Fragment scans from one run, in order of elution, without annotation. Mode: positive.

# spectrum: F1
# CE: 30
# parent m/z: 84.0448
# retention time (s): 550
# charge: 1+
# m/z (Th)|INTENSITY
55.055|260
56.050|219
84.045|999

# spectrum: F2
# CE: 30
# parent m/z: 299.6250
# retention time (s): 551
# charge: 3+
# m/z (Th)|INTENSITY
111.044|42
140.144|999
141.147|65
179.106|140
272.857|42
323.305|85
323.807|42
379.369|51
506.469|297
507.474|72
618.589|104
645.606|47
646.603|42

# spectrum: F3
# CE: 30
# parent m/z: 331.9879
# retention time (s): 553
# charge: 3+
# m/z (Th)|INTENSITY
98.985|67
140.144|999
141.147|81
371.851|112
372.347|47
427.916|112
428.411|72
464.418|44
603.549|195
604.562|71
715.673|180
716.690|92
741.696|42
742.689|47

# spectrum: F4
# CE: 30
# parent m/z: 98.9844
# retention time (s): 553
# m/z (Th)|INTENSITY
55.055|12
58.029|9
71.050|18
81.071|8
83.086|14
98.985|999

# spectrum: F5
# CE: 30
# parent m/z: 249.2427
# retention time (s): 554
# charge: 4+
# m/z (Th)|INTENSITY
70.306|78
140.144|999
141.147|94
145.967|40
161.097|103
204.139|95
215.091|41
302.279|129
302.784|41
358.343|179
358.846|113
464.418|280
465.425|46
490.437|42
576.546|178
577.544|46
603.561|90

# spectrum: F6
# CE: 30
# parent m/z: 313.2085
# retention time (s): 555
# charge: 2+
# m/z (Th)|INTENSITY
58.066|46
70.291|48
73.029|52
80.055|134
86.097|138
87.045|55
89.060|999
91.055|85
102.068|141
124.081|165
131.090|41
133.086|711
134.090|42
146.094|60
155.099|66
177.113|165

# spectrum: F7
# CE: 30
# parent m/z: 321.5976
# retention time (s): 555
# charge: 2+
# m/z (Th)|INTENSITY
58.066|61
76.022|89
91.055|127
114.038|232
120.081|41
160.043|999
161.046|51
162.022|99
176.072|56
179.049|181
190.053|41
217.064|148
218.059|240
220.042|67
233.059|197
290.095|72
308.089|64
336.100|124

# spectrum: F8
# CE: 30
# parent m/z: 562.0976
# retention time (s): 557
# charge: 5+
# m/z (Th)|INTENSITY
266.160|797
327.705|969
354.140|790
392.202|515
507.268|624
510.468|601
530.279|531
530.685|763
530.882|612
574.567|749
609.083|947
613.008|599
637.835|666
638.080|999
662.597|523
666.350|504
684.359|566
821.738|678
825.415|564
983.497|612
1479.562|479
2807.114|552

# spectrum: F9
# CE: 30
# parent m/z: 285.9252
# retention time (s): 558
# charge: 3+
# m/z (Th)|INTENSITY
140.144|999
141.147|82
358.819|112
359.316|42
465.368|203
466.367|61
577.492|215
578.495|71

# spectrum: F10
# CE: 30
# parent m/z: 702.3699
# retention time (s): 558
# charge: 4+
# m/z (Th)|INTENSITY
231.171|605
239.114|509
266.160|723
310.115|455
318.119|408
336.130|727
354.139|841
482.238|538
658.603|467
662.597|391
662.850|999
711.691|380
783.410|492
811.403|422
816.071|467
821.738|504
822.068|786
825.415|419
850.441|426
859.761|408
997.511|492
1048.059|421

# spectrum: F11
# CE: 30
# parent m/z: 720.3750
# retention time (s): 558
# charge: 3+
# m/z (Th)|INTENSITY
176.107|110
216.136|125
221.130|121
228.099|125
242.112|135
311.122|999
312.129|129
313.152|212
589.834|202
710.392|269
710.901|218
745.902|176
746.402|218
859.450|114
859.952|113
868.458|152
868.968|111
1150.666|363
1151.668|160
1178.673|548
1179.676|397
1180.673|123

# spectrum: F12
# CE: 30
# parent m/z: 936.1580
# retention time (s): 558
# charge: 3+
# m/z (Th)|INTENSITY
239.114|476
266.160|733
292.106|533
310.115|572
318.119|680
336.129|870
354.139|999
482.235|698
529.377|588
816.071|571
822.073|632
822.409|559
850.111|519
860.119|494
892.794|736
962.995|557
963.477|549
997.511|551
1163.133|488
1163.622|579
1164.128|640
1227.666|486

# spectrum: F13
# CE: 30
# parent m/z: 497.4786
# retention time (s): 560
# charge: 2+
# m/z (Th)|INTENSITY
69.851|91
140.144|999
141.147|98
160.043|108
217.064|90
335.109|57
441.416|95
441.918|53
497.475|55
603.561|97
715.669|97
742.691|193
743.685|108
854.818|314
855.811|157

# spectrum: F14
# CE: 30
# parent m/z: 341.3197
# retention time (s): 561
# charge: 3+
# m/z (Th)|INTENSITY
135.080|80
140.144|999
141.147|73
160.043|43
385.850|166
386.347|100
441.910|95
442.412|69
631.545|247
632.553|106
743.670|186
744.669|91
770.674|81

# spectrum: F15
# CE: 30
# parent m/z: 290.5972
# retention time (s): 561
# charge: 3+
# m/z (Th)|INTENSITY
70.884|60
140.144|999
141.147|103
169.087|89
185.117|53
195.102|44
213.112|47
227.128|59
255.124|84
365.825|72
366.323|42
461.366|82
479.388|59
573.502|126
574.502|46
591.509|92

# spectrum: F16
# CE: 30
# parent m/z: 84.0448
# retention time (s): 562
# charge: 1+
# m/z (Th)|INTENSITY
55.055|264
56.050|218
56.966|12
84.045|999

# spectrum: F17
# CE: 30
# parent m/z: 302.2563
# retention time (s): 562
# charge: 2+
# m/z (Th)|INTENSITY
57.071|78
58.066|999
140.144|634
141.147|65
209.649|66
265.711|61
302.254|92
325.233|118
352.246|57
464.370|616
465.378|139
490.385|59

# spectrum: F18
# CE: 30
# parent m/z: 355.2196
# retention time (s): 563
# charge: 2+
# m/z (Th)|INTENSITY
58.066|58
69.034|90
87.045|139
89.061|411
99.044|59
111.044|75
128.053|62
130.050|58
133.087|212
136.076|68
155.071|72
160.043|126
161.047|96
162.039|223
174.059|170
175.062|121
176.053|265
261.021|999
262.024|111
265.117|53
310.131|64
311.126|150

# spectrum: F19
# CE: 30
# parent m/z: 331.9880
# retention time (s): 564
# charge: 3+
# m/z (Th)|INTENSITY
98.985|67
140.144|999
141.147|85
371.851|108
427.916|130
428.414|59
603.549|190
604.560|75
715.673|185
716.691|94
741.690|48
742.690|53

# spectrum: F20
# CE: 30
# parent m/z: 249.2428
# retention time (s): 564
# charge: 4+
# m/z (Th)|INTENSITY
69.725|158
95.086|42
140.144|999
141.147|80
145.967|41
161.097|109
204.140|134
245.722|49
302.280|125
302.784|42
358.342|170
358.845|92
464.418|240
465.425|97
490.437|42
576.545|124
577.544|67
603.547|48
604.561|44

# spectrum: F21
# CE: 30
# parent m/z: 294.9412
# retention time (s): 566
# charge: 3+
# m/z (Th)|INTENSITY
140.144|999
141.147|91
201.866|44
208.882|58
218.868|77
226.894|91
236.878|389
238.893|53
248.902|72
250.895|443
254.888|354
266.911|44
268.903|419
281.913|118
282.920|57
316.281|65
372.341|76
492.413|232
493.417|67
604.537|174
605.535|76
631.542|77

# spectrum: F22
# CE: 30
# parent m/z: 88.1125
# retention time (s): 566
# m/z (Th)|INTENSITY
70.066|999
72.999|87

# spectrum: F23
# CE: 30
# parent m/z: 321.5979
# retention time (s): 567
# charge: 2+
# m/z (Th)|INTENSITY
76.022|113
91.055|189
114.038|250
116.071|41
148.077|48
160.043|999
162.022|99
176.072|61
179.049|194
217.064|153
218.059|302
220.042|53
233.059|157
290.095|62
308.089|69
336.100|155

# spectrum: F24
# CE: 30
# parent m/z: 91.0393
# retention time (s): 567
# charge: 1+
# m/z (Th)|INTENSITY
58.034|56
59.031|473
65.039|50
72.082|999
73.046|242
74.909|46
77.041|157
82.092|45

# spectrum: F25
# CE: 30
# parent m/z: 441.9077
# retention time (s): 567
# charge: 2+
# m/z (Th)|INTENSITY
140.144|999
141.147|85
184.073|179
441.909|51
492.412|105
604.533|71
631.545|284
632.552|63
743.671|296
744.677|111

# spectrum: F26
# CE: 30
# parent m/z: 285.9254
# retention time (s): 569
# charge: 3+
# m/z (Th)|INTENSITY
140.144|999
141.147|81
358.819|75
465.370|160
466.370|46
577.492|170
578.493|51

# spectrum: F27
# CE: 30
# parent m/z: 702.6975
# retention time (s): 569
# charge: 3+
# m/z (Th)|INTENSITY
166.086|999
183.077|240
201.088|385
237.125|265
242.148|277
272.089|471
290.099|675
385.136|302
403.140|312
787.419|236
864.466|259
878.966|219
953.514|231
993.519|225
997.538|283
999.516|222
1106.589|255
1235.662|344
1236.649|229
1363.725|542
1364.723|245
1462.810|248

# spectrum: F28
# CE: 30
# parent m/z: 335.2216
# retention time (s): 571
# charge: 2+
# m/z (Th)|INTENSITY
73.029|54
80.055|174
87.044|69
89.061|999
90.064|46
102.068|206
116.071|41
124.081|121
133.087|710
134.090|45
146.094|61
155.098|101
177.113|187
217.064|186
220.042|83

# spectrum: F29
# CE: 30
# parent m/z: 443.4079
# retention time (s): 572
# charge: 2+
# m/z (Th)|INTENSITY
140.144|999
141.147|93
463.385|42
584.518|49
602.527|86
696.635|70
714.640|110
715.654|43
746.666|69

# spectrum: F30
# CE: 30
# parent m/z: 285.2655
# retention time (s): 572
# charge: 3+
# m/z (Th)|INTENSITY
140.144|999
141.147|95
357.829|77
445.373|61
463.385|78
557.504|55
575.510|88
577.491|41

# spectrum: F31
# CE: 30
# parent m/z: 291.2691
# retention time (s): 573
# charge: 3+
# m/z (Th)|INTENSITY
70.194|101
115.075|58
140.144|999
141.148|87
366.836|50
445.375|56
463.386|86
557.506|61
575.509|73
576.505|41

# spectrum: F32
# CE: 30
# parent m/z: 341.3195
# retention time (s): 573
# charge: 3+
# m/z (Th)|INTENSITY
133.085|46
140.144|999
141.147|73
385.852|142
386.346|59
441.909|60
492.410|42
631.543|196
632.552|115
657.563|44
743.677|156
744.687|80
769.701|48
770.674|78

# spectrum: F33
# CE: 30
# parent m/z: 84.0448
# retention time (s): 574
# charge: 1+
# m/z (Th)|INTENSITY
55.055|318
56.050|208
84.045|999

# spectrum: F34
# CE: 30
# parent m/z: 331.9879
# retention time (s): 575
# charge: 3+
# m/z (Th)|INTENSITY
98.985|78
117.073|48
140.144|999
141.147|83
253.129|48
299.277|47
371.851|120
427.916|133
428.412|80
464.417|41
603.562|184
604.563|53
715.673|206
716.693|82
741.693|52
742.692|45

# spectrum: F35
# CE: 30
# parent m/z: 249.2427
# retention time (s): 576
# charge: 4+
# m/z (Th)|INTENSITY
70.658|57
81.071|44
95.086|62
140.144|999
141.147|67
161.097|110
204.141|137
302.280|120
302.784|71
351.294|44
358.343|164
358.845|107
464.419|234
465.425|49
490.437|56
576.542|155
577.544|40
603.547|79
655.664|41
867.876|42

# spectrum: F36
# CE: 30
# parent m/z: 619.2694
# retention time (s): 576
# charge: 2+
# m/z (Th)|INTENSITY
86.097|999
110.072|86
120.081|72
143.117|96
166.085|54
171.113|202
228.135|264
229.138|48
253.095|68
299.174|47
313.220|83
427.136|78
505.204|119
514.175|50
608.215|77
679.243|68
762.281|48
833.321|56
897.315|58
1060.429|96
1061.445|40
1124.434|43

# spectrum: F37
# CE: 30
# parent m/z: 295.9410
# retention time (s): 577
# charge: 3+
# m/z (Th)|INTENSITY
140.144|999
141.147|90
364.838|60
445.375|53
463.387|57
477.404|101
557.506|50
575.510|61
589.525|121
590.530|46

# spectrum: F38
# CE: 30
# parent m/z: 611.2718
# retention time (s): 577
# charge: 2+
# m/z (Th)|INTENSITY
86.097|999
110.072|149
143.117|155
166.087|58
171.113|236
228.134|441
229.138|57
241.076|70
253.095|103
299.174|115
312.114|53
313.225|126
340.127|92
356.102|108
427.144|81
505.208|179
514.175|57
566.426|128
608.215|80
679.243|68
810.287|72
881.318|71

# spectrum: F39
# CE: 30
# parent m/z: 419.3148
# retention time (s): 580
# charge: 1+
# m/z (Th)|INTENSITY
57.071|466
71.086|999
85.102|512
149.023|889
150.027|46

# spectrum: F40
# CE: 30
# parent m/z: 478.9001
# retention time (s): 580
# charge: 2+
# m/z (Th)|INTENSITY
71.086|58
140.144|999
141.147|84
149.023|47
383.852|43
384.352|44
439.916|91
584.518|78
627.557|129
696.628|75
739.683|175
740.675|84

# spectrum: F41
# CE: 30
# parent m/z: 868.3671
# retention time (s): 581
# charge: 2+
# m/z (Th)|INTENSITY
120.081|274
129.103|529
172.070|219
175.108|715
203.101|255
227.067|760
231.098|278
232.128|247
256.093|234
289.150|260
335.097|262
353.106|224
357.143|277
454.193|999
455.197|228
468.142|361
573.276|266
601.261|303
686.350|305
714.339|526
797.383|343
1232.576|351

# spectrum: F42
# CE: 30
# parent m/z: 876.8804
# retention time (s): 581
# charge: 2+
# m/z (Th)|INTENSITY
129.102|275
175.107|843
227.067|521
231.098|249
232.128|211
256.093|204
271.142|239
284.088|197
289.150|326
353.112|216
454.194|999
468.142|275
504.161|212
573.276|223
601.261|275
714.346|380
797.383|307
815.386|195
1104.428|293
1217.489|239
1232.579|521
1233.603|269

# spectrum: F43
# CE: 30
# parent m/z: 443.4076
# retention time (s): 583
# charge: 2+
# m/z (Th)|INTENSITY
69.768|60
140.144|999
141.147|68
575.509|46
584.517|46
602.524|90
696.635|75
714.640|124
715.652|54
746.672|53

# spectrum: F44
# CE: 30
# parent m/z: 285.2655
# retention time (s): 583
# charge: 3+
# m/z (Th)|INTENSITY
95.086|42
140.144|999
141.147|74
357.832|104
445.375|66
463.384|78
557.506|89
575.509|114
601.527|44

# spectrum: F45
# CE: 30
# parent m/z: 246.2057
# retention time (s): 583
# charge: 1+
# m/z (Th)|INTENSITY
58.066|999
65.075|459
93.071|781
100.076|460
109.066|525
133.101|929
140.998|446
151.112|577
183.911|542
193.124|973
201.923|876
211.131|593

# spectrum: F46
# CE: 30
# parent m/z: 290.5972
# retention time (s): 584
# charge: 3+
# m/z (Th)|INTENSITY
140.144|999
141.147|85
309.763|46
365.825|77
479.379|254
480.387|72
591.511|216
592.509|83
618.517|55

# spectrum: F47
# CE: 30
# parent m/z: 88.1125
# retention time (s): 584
# m/z (Th)|INTENSITY
70.066|999
72.999|96

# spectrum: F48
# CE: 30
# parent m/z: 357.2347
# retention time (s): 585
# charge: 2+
# m/z (Th)|INTENSITY
57.071|338
58.066|80
59.032|64
61.011|91
71.086|370
75.027|208
77.006|74
80.055|200
85.102|239
87.044|64
89.061|999
93.037|152
95.017|97
102.068|173
103.058|63
117.074|309
124.081|145
131.090|58
133.087|718
140.144|61
177.111|214
263.019|149

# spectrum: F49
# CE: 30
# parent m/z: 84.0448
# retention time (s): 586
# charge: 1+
# m/z (Th)|INTENSITY
53.039|12
55.055|251
56.050|212
84.045|999

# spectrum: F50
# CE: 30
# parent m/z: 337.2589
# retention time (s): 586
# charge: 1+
# m/z (Th)|INTENSITY
292.201|999
293.203|100

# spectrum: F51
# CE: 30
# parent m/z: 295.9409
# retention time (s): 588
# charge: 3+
# m/z (Th)|INTENSITY
70.456|77
140.144|999
141.147|97
201.866|63
219.875|40
236.878|158
250.894|137
254.888|122
268.903|166
281.915|91
364.838|60
365.334|48
445.375|50
477.403|75
557.506|59
575.509|49
589.520|98
590.528|44

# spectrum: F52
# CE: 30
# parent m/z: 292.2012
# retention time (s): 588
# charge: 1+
# m/z (Th)|INTENSITY
57.070|26
58.066|19
125.071|10
126.055|11
140.143|8
208.145|10
209.129|137
210.131|6
218.129|53
274.190|27
292.201|999

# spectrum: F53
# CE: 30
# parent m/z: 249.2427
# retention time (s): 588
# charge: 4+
# m/z (Th)|INTENSITY
70.090|175
95.086|55
128.951|60
140.144|999
141.147|86
145.967|49
161.097|188
203.107|43
204.140|152
235.962|57
245.722|44
302.280|75
358.343|139
358.845|42
464.416|222
576.545|132
577.544|43
603.561|54
604.561|52

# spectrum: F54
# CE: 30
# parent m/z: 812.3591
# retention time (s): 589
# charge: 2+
# m/z (Th)|INTENSITY
118.086|671
129.102|745
144.959|253
148.522|268
173.055|829
175.107|999
242.077|354
251.889|271
289.151|371
339.130|374
357.104|376
375.116|501
418.065|267
454.195|564
492.306|245
519.232|383
529.169|307
703.816|284
975.357|360
1029.485|313
1232.576|395
1263.178|350

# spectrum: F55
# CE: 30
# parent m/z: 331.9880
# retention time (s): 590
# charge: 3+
# m/z (Th)|INTENSITY
98.984|99
117.074|48
131.089|49
140.144|999
141.147|70
171.103|57
299.277|49
371.851|119
427.908|137
428.411|54
603.549|182
604.564|69
715.674|172
716.692|86
742.690|49

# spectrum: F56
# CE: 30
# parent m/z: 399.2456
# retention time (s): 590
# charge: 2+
# m/z (Th)|INTENSITY
57.071|55
58.066|387
69.034|235
87.045|234
89.060|999
99.044|116
111.044|81
122.066|78
129.055|83
133.086|532
140.144|375
144.079|44
155.071|136
166.091|75
173.081|52
175.096|55
177.113|98
197.110|46
261.134|51
355.065|87

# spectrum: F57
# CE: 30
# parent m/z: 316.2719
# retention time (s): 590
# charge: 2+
# m/z (Th)|INTENSITY
57.071|483
58.066|999
59.032|80
61.011|141
71.086|488
75.027|191
77.006|111
79.022|70
85.102|324
91.058|90
93.038|128
95.017|100
97.047|67
117.074|191
140.144|695
241.140|78
279.730|84
316.271|106
353.264|108
380.275|274
492.401|505
493.407|160

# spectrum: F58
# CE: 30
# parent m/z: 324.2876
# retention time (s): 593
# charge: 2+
# m/z (Th)|INTENSITY
57.071|131
58.066|999
71.086|85
85.102|61
117.074|42
140.144|861
141.147|56
315.280|91
351.288|74
378.299|43
476.407|344
477.414|80
490.428|403
491.431|130

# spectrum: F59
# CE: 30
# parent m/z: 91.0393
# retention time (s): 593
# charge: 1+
# m/z (Th)|INTENSITY
59.031|605
65.039|100
70.066|79
72.082|999
73.046|343
77.041|265

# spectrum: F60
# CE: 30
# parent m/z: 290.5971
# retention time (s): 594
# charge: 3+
# m/z (Th)|INTENSITY
70.884|51
140.144|999
141.147|68
167.107|42
169.087|79
171.103|80
199.098|43
213.112|53
227.128|42
241.108|43
309.763|42
365.825|91
366.323|47
479.380|223
480.385|61
591.514|170
592.507|66
618.516|42

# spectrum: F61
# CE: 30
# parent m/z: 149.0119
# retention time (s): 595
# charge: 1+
# m/z (Th)|INTENSITY
84.960|999
105.936|175
106.992|173
111.023|322

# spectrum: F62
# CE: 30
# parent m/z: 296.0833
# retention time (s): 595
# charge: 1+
# m/z (Th)|INTENSITY
58.066|401
140.144|236
237.034|95
255.045|45
278.073|999
279.079|62
296.086|616

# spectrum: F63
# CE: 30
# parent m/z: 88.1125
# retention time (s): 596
# m/z (Th)|INTENSITY
70.066|999
72.045|40
72.999|81

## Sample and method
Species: Homo sapiens
Mass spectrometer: Agilent 6545 QTOF
Sample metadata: strain: MDA-MB-231; extract: 80% methanol; genotype: KDM2B knockdown (shKDM2B); material: breast cancer cells; chromatography: Reversed phase; Agilent InfityLab Poroshell 120 SB-C18 (100 x 2.1mm, 2.7um)
Project: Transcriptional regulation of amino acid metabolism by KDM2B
